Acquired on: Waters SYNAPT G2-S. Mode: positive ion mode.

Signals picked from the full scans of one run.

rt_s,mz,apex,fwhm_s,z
119,317.542,1.4e3,24,-
119,247.055,1.4e3,29,-
119,339.054,1.3e3,21,-
119,191.049,1.2e3,38,-
119,295.151,1.2e3,29,-
119,614.366,1.2e3,21,-
119,215.048,1.1e3,21,-
119,613.500,1.0e3,21,-
119,346.037,9.2e2,33,-
119,700.053,8.9e2,24,-
119,303.546,7.5e2,21,-
119,675.102,7.1e2,41,-
119,430.073,7.0e2,29,-
119,400.063,6.9e2,38,-
122,381.086,9.8e3,46,-
122,318.072,8.3e3,26,2
122,344.145,7.9e3,12,-
122,421.082,7.6e3,50,1
122,350.180,6.3e3,21,1
122,308.582,6.1e3,29,-
122,334.041,4.8e3,33,2
122,224.053,4.6e3,29,-
122,507.098,4.0e3,29,-
122,261.534,3.9e3,33,2
122,348.169,3.7e3,34,1
122,335.042,3.6e3,29,-
122,617.295,2.4e3,17,-
122,340.060,2.3e3,43,-
122,319.061,2.1e3,34,-
122,212.128,2.1e3,29,-
122,238.093,2.0e3,24,-
122,181.061,1.9e3,33,-
122,655.096,1.8e3,33,-
122,170.027,1.7e3,26,-
122,692.055,1.7e3,33,-
122,362.045,1.6e3,21,-
122,193.063,1.6e3,21,-
122,670.176,1.4e3,26,-
122,294.540,1.4e3,34,-
122,680.566,1.4e3,21,2
